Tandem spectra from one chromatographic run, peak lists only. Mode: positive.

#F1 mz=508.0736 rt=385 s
172.010 253
190.001 105
247.007 130
319.029 245
327.044 159
345.018 154
345.952 101
430.054 184
449.113 112
471.973 314
473.010 131
489.086 198
490.001 999
491.002 324

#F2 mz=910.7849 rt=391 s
398.312 325
399.218 144
706.438 355
734.391 127
748.470 183
750.357 233
764.429 999
765.457 382
766.399 182
850.401 336
851.486 131
891.280 145
892.134 134
908.493 505

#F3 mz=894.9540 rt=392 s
390.959 233
398.259 599
706.368 999
707.379 392
734.416 301
735.392 237
748.380 688
749.418 329
834.446 869
835.375 397
875.034 147
876.030 149
876.247 146
878.477 152

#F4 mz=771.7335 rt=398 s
322.122 246
367.109 234
393.185 205
410.227 273
438.188 318
470.228 233
523.238 996
524.229 497
541.292 365
636.314 426
654.313 675
668.392 460
753.449 999
754.423 591

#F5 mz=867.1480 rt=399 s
377.220 211
395.230 162
413.290 182
706.331 152
720.438 429
721.374 266
722.335 216
827.350 131
828.397 131
846.067 129
848.212 161
849.415 999
850.406 475
864.406 151

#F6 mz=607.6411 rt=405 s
476.181 102
589.260 999
590.251 330
591.224 46

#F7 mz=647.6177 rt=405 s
500.230 83
557.244 204
558.220 108
575.285 45
585.269 200
586.149 46
601.362 147
603.220 999
604.312 207
611.190 93
619.274 137
620.314 60
629.216 773
630.259 266

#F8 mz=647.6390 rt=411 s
557.266 229
558.355 75
575.309 88
585.241 201
586.290 75
601.282 140
602.292 71
603.242 999
604.208 233
605.260 77
611.233 75
619.253 194
629.245 922
630.228 181

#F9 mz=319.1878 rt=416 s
286.927 999
287.919 161
304.938 166

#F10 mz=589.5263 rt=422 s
181.047 124
209.050 189
268.064 143
294.127 75
322.093 999
323.153 151
381.143 197
382.126 58
393.138 736
394.146 125
476.182 58

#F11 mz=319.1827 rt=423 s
286.929 999
287.928 168
304.937 150

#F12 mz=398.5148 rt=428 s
119.037 324
126.106 978
129.023 760
147.012 347
157.064 539
157.954 593
178.084 456
253.188 535
327.189 999
340.178 313
370.015 328
381.199 410
382.242 347
383.322 514

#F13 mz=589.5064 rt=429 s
181.049 111
209.057 156
268.073 146
322.090 999
323.127 139
381.198 199
393.118 699
394.090 139
478.166 95
506.232 155
541.939 73
546.269 66
563.263 81
573.297 109

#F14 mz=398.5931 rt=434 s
119.074 292
157.062 535
159.098 384
171.066 322
185.098 314
253.092 999
327.206 809
343.196 303
352.095 304
355.172 327
368.048 384
380.231 408
382.138 482
383.343 416

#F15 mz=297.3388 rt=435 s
153.007 43
155.017 131
167.024 44
191.055 66
205.038 46
209.022 54
219.103 134
247.086 89
265.114 214
279.101 999
280.167 152

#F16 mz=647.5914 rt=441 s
500.246 91
557.292 274
558.327 99
575.273 75
585.225 154
601.306 174
603.239 999
604.245 291
605.253 66
611.252 85
619.300 236
629.230 862
630.207 260
631.199 110

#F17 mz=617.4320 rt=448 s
476.224 336
477.222 80
486.225 89
500.253 173
501.271 71
504.261 92
518.298 78
571.262 303
572.299 90
586.909 73
589.249 999
590.241 235
599.249 392
600.218 107

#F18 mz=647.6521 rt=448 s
557.246 295
558.191 81
575.259 64
585.214 262
601.286 184
602.309 62
603.249 999
604.248 280
605.233 60
611.231 115
619.250 131
629.268 693
630.263 312
631.209 507

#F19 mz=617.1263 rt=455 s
220.083 192
324.114 181
338.136 999
339.176 130
354.077 71
400.100 120
418.137 337
419.141 77
432.080 70
451.275 76
476.202 67
567.005 83
589.186 143
599.165 121

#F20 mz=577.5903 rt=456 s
186.100 51
214.064 292
322.141 112
346.117 156
364.145 73
393.198 315
394.177 83
427.173 57
478.197 62
506.207 999
507.199 214
547.080 41
558.173 75
559.156 131

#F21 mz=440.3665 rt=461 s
290.030 150
321.024 270
338.041 999
339.045 183
340.067 48
349.067 54
353.996 64
374.049 74
392.043 170
394.112 82
404.041 67
405.018 157
422.053 135
423.110 72

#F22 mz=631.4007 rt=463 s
500.270 275
501.304 423
557.322 486
558.249 999
559.300 206
584.295 271
585.258 199
586.243 218
601.303 471
602.255 885
603.280 483
611.268 255
612.246 549
629.229 686

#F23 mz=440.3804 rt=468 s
290.004 262
321.034 416
322.021 96
338.046 999
339.037 191
354.074 295
355.057 118
374.080 123
392.086 179
395.069 149
404.031 100
405.084 148
422.112 265
423.093 90

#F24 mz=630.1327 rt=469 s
387.161 183
490.292 316
500.268 565
501.275 237
557.289 999
558.224 298
583.242 172
585.248 410
601.256 698
602.237 160
603.280 703
604.310 253
611.244 301
613.186 238

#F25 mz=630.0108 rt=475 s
338.136 538
352.110 432
490.219 315
500.266 425
501.302 293
557.253 999
558.272 256
585.245 236
601.297 669
602.237 260
603.275 495
611.237 407
612.166 241
613.232 256

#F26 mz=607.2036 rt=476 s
198.045 142
212.111 124
322.105 89
393.147 104
394.210 43
421.236 48
506.186 122
507.214 49
534.255 113
573.945 43
579.318 54
588.057 70
589.217 999
590.208 273

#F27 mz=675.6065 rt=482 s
557.277 81
585.266 466
586.252 136
601.311 173
602.289 61
603.340 60
611.300 113
629.285 788
630.275 221
631.259 999
632.265 367
647.247 131
657.280 296
658.319 81

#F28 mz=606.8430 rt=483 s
212.122 123
476.213 82
501.002 69
544.994 103
545.960 187
554.940 94
560.986 399
561.967 122
572.995 95
586.968 637
587.990 226
589.224 999
589.986 259
590.245 228

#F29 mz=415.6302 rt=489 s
318.978 999
319.980 172
334.056 46
352.058 75
368.050 65
370.105 154
380.087 45
398.113 200

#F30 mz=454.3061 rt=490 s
275.966 160
290.056 444
309.033 157
335.056 282
352.113 999
353.128 267
354.144 189
356.837 249
378.141 132
406.061 339
424.116 138
426.069 172
436.173 365
437.077 135

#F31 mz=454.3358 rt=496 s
290.005 149
325.048 128
335.078 255
336.027 91
352.062 999
353.076 149
368.096 139
388.098 95
406.059 159
409.054 227
418.092 116
419.091 102
426.086 97
436.090 155

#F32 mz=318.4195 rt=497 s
256.184 999
257.192 254
286.987 107
300.241 134
301.133 43

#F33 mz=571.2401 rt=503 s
510.961 309
511.952 128
538.976 129
539.964 55
540.903 68
555.955 999
556.952 307
557.927 85

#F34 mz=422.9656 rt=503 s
217.998 298
222.996 200
295.098 999
296.036 170
308.064 356
336.114 680
337.079 148
351.052 883
369.076 839
370.025 150
403.111 640
404.181 476
405.190 131
412.929 129

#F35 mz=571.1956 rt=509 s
285.168 116
313.179 200
511.001 149
521.016 103
521.984 158
525.012 307
538.946 162
539.971 143
540.948 113
552.980 999
553.934 494
554.929 334
555.936 546
556.906 159

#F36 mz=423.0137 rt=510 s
194.928 390
251.007 999
295.106 614
308.036 705
308.980 574
336.145 981
350.978 385
369.103 552
397.149 425
403.156 652
404.099 671
405.132 897
406.035 633
407.031 483

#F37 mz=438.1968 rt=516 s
269.051 214
274.009 394
295.024 999
296.081 186
336.067 124
337.113 214
366.085 177
392.041 268
395.111 181
406.096 274
408.066 166
410.165 229
420.093 261
421.079 411

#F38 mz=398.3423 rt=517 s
234.078 181
287.110 209
306.025 63
313.094 114
315.073 503
316.126 104
324.100 179
334.061 132
335.088 75
352.083 999
353.083 229
370.093 96
380.099 135
381.083 78

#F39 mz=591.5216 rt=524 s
213.982 192
215.056 127
232.077 584
233.132 651
314.138 144
360.148 364
378.278 112
445.104 116
461.212 145
561.923 124
562.782 112
573.259 219
574.183 999
575.204 224

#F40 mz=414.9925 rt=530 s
119.078 999
133.093 192
182.042 128
196.106 132
200.062 135
214.085 305
247.091 136
277.009 217
279.046 93
295.077 431
300.096 589
385.106 268
397.114 248
398.137 91

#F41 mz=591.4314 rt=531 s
232.106 756
322.872 268
360.231 378
393.217 385
394.075 577
557.958 402
559.009 588
560.031 281
572.232 431
573.054 715
573.930 318
574.178 618
574.390 349
577.867 999

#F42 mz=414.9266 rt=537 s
119.064 560
168.035 225
182.051 106
186.072 225
196.013 106
210.079 200
214.084 224
228.111 97
246.084 161
286.087 999
287.069 156
295.012 198
385.160 109
398.101 143

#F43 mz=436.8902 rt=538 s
189.971 139
204.056 91
210.037 100
218.036 193
219.071 90
232.047 436
303.084 193
308.092 873
309.040 144
322.071 915
323.039 205
336.125 114
350.105 999
351.141 176

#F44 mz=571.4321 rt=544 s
510.966 373
511.992 148
525.018 140
538.981 238
540.013 114
540.928 495
541.949 200
552.236 127
553.023 300
554.034 107
554.989 740
555.937 999
556.986 335
557.984 141

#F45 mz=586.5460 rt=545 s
313.084 323
327.079 519
355.116 228
459.142 214
527.033 220
541.110 397
552.919 256
554.894 738
555.989 278
567.137 451
568.185 999
568.871 240
569.195 583
569.859 244

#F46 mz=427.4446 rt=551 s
186.109 124
196.073 629
197.073 64
214.067 622
215.084 75
232.059 45
314.098 999
315.117 189

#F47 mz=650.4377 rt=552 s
322.153 188
324.040 185
336.061 244
338.068 329
354.048 181
437.152 380
535.173 213
537.165 999
539.233 176
551.154 430
567.233 792
631.325 164
632.218 521
633.263 231

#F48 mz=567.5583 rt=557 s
214.035 278
214.960 53
232.072 167
318.186 999
319.187 159
336.181 46
421.292 49
549.283 131
550.206 497
551.261 244

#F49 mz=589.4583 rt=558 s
308.069 182
363.047 154
376.164 109
421.230 187
442.289 137
443.254 755
444.205 110
461.259 926
462.236 319
544.235 999
545.252 268
571.245 209
572.196 973
573.249 274

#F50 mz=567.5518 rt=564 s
214.063 285
215.050 56
232.029 96
290.151 45
318.187 999
319.175 223
336.143 60
354.149 65
421.245 104
466.247 73
532.236 41
549.307 138
550.212 546
551.217 129

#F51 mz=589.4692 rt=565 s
260.962 319
322.115 195
393.166 152
421.121 136
427.182 165
442.297 205
443.269 351
461.226 604
462.268 196
544.284 876
545.272 221
571.230 636
572.266 999
573.203 202

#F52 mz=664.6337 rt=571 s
218.057 96
336.115 861
337.123 192
338.079 334
354.124 213
449.198 173
451.174 452
452.167 123
549.247 605
550.253 143
551.199 999
552.189 234
564.220 365
565.212 72

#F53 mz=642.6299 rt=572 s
186.033 103
196.054 237
214.077 999
215.055 90
329.185 48
427.224 145
429.119 395
430.205 46
529.232 184
530.204 82
542.223 196
543.249 124
624.200 433
625.210 77

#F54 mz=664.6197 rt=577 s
218.089 122
336.105 730
338.110 296
354.109 271
449.241 194
451.212 469
452.179 148
549.211 523
550.224 103
551.193 999
552.129 170
564.227 282
565.215 156
567.190 120

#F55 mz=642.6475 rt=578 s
186.020 143
196.015 182
214.080 999
215.098 126
415.145 119
427.173 199
428.225 173
429.177 563
529.161 198
542.219 225
596.269 133
624.200 974
625.264 352
626.239 311

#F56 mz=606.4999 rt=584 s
308.059 381
309.048 57
326.096 75
336.087 227
337.099 45
393.088 123
393.238 43
421.139 342
422.148 41
493.174 466
494.151 107
521.191 999
522.188 214

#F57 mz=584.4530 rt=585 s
168.036 250
186.012 514
187.124 101
196.063 999
197.047 141
214.043 495
371.131 139
372.034 102
399.142 292
400.246 113
417.059 344
471.200 364
472.198 157
556.207 133

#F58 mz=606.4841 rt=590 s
280.047 95
308.048 399
309.082 79
326.135 48
336.095 279
337.142 64
393.131 207
421.147 287
422.193 76
449.154 82
493.183 764
494.152 118
521.187 999
522.151 212

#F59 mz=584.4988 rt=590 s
168.042 128
186.057 242
196.090 999
197.098 78
214.061 476
215.124 49
371.157 130
399.164 106
417.130 91
445.016 48
471.184 376
472.214 99
556.242 252

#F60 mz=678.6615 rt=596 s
336.116 679
338.109 351
350.116 363
352.137 360
354.106 216
451.178 260
465.192 573
551.225 478
563.269 581
564.265 171
565.197 999
566.204 308
578.214 738
579.223 244

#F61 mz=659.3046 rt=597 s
214.085 329
228.060 195
229.075 126
429.173 225
430.111 132
443.176 105
444.168 179
544.273 116
624.220 334
639.290 435
640.310 521
641.296 235
642.230 999
643.253 188

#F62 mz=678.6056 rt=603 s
218.068 144
336.103 361
338.114 154
352.083 377
353.052 99
354.127 109
370.116 130
465.159 226
467.250 100
547.187 117
551.240 124
565.203 999
566.258 176
567.196 834

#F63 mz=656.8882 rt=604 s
196.069 66
214.095 187
427.243 117
443.244 64
445.109 46
543.199 232
544.223 79
638.259 999
639.259 295
640.247 331

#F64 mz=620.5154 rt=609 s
308.097 390
322.151 476
323.098 154
336.156 533
337.142 151
407.182 293
421.169 216
435.183 439
507.142 919
508.136 135
521.200 626
522.159 160
535.209 999
536.190 224

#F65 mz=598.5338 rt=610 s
168.052 99
182.108 295
186.059 284
196.096 999
200.020 275
214.076 828
385.153 145
399.178 217
413.169 140
417.143 150
431.215 151
485.106 363
486.192 140
570.257 364

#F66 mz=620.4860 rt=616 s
294.073 139
308.089 510
322.043 197
336.091 315
350.094 125
407.115 404
435.165 400
463.183 203
493.156 323
507.172 811
508.206 220
521.213 450
535.169 999
536.180 249

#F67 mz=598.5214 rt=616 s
168.022 112
186.028 223
196.074 999
197.057 160
210.093 434
214.091 596
228.109 153
385.084 221
413.193 194
431.186 197
471.253 106
485.177 478
570.265 380
571.189 152

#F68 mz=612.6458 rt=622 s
186.073 215
187.093 41
196.044 999
197.131 74
214.064 403
215.015 42
399.124 247
400.103 44
427.188 67
445.083 82
499.183 349
500.174 115
584.247 165
585.207 55

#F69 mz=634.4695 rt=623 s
218.070 62
308.077 258
336.108 675
337.053 120
354.121 92
421.179 329
422.154 84
449.202 159
450.250 48
521.201 999
522.164 173
549.233 441
550.237 157

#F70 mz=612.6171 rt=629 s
186.082 145
196.075 999
197.073 106
214.090 360
399.155 180
427.163 55
499.208 311
500.177 118
584.272 153
585.186 45

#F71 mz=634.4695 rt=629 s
218.029 110
308.087 359
309.047 60
326.039 63
336.124 870
337.118 243
421.145 565
422.154 122
449.152 216
450.223 83
521.208 999
522.233 277
549.220 637
550.214 163

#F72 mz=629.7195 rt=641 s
612.249 999
613.234 407
614.222 104

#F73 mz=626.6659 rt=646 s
182.044 411
196.044 999
197.112 260
200.039 191
210.036 78
214.050 910
215.019 126
413.165 420
427.227 126
445.139 94
513.232 470
514.191 273
598.271 330
599.313 156

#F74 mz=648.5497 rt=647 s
217.979 107
322.077 332
336.106 745
337.094 171
435.188 359
436.152 103
449.175 196
463.142 96
521.204 97
535.179 999
536.186 192
549.212 428
550.187 97
563.241 120

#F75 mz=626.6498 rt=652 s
196.065 999
197.048 139
210.121 373
214.084 623
215.171 103
385.075 306
386.115 93
413.153 370
414.220 175
499.193 134
513.188 549
598.249 615
599.237 109
608.212 124

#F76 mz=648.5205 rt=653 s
308.104 136
322.051 209
336.136 505
350.142 184
435.165 601
436.169 140
449.152 103
463.173 677
464.171 120
521.204 227
535.224 999
536.211 233
549.220 291
563.256 235

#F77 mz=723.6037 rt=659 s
303.116 56
453.350 260
527.283 55
532.115 126
594.195 101
639.930 116
640.238 999
641.212 74
650.213 182
666.320 65
677.555 59
679.306 85
705.425 173
721.397 80

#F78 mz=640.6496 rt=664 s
186.018 59
196.074 999
197.048 150
214.038 562
215.050 50
427.170 246
428.217 58
527.217 313
528.217 117
612.292 137

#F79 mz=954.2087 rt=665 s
427.230 83
527.219 120
612.272 48
640.274 999
641.236 257

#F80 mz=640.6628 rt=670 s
186.107 59
196.090 999
197.085 108
214.097 549
215.047 73
314.131 55
427.236 248
428.246 62
527.246 355
528.256 115
612.289 115
613.293 62

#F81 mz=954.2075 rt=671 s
427.201 70
527.256 117
612.248 62
640.259 999
641.224 235

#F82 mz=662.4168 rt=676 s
218.043 122
236.122 52
336.105 859
337.116 248
354.107 98
449.199 302
450.203 78
549.219 999
550.193 271
643.275 41

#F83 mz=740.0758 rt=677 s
445.116 133
463.775 160
479.866 172
481.088 256
482.022 195
499.068 450
500.172 321
575.143 119
640.246 999
640.898 171
641.243 274
665.213 177
693.209 118
694.170 132

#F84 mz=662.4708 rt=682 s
218.054 112
322.081 84
336.119 990
337.051 180
354.144 142
449.177 235
450.262 74
477.100 48
535.182 122
549.220 999
550.176 310
551.220 74

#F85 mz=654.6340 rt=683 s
186.121 74
196.121 999
197.101 97
210.126 689
211.082 74
214.086 662
228.096 283
427.233 82
441.243 353
442.205 67
541.247 502
542.253 181
626.295 245
627.318 72

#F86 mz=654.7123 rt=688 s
196.095 771
197.085 78
210.116 999
211.151 101
214.092 524
228.122 210
314.128 78
427.217 181
441.241 229
527.228 232
528.183 115
541.234 393
542.218 129
626.260 159

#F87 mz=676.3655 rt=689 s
218.071 160
232.047 94
336.136 999
337.095 177
350.095 539
351.123 97
354.136 108
449.221 195
463.234 335
464.182 76
549.198 517
550.199 64
563.238 978
564.179 198

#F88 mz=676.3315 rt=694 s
218.035 107
232.086 68
336.141 879
337.132 178
350.149 515
351.140 89
354.091 114
449.235 134
463.208 273
464.277 61
549.219 473
550.233 98
563.221 999
564.205 204

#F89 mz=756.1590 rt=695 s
213.928 193
481.131 279
483.072 232
495.055 362
496.219 250
497.121 502
513.101 553
593.930 148
594.808 185
654.304 999
655.311 352
676.717 142
710.212 379
711.139 177

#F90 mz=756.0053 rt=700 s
481.073 162
483.035 284
495.106 451
497.127 668
504.740 163
513.046 417
513.281 219
528.589 197
578.108 253
654.117 213
654.356 999
655.168 269
655.362 334
710.230 171

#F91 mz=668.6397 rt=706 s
196.106 297
200.061 54
210.103 999
211.071 111
214.072 218
228.092 335
441.190 145
455.206 133
458.994 73
541.249 211
542.204 93
555.264 169
556.294 40
640.331 109

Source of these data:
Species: Fungi
Mass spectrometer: amaZon X
Preparation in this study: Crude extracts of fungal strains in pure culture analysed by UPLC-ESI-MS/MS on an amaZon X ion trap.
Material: crude extract of pure fungal culture
Method: UPLC-ESI-MS/MS, amaZon X
Setting: root endosphere isolate
Study: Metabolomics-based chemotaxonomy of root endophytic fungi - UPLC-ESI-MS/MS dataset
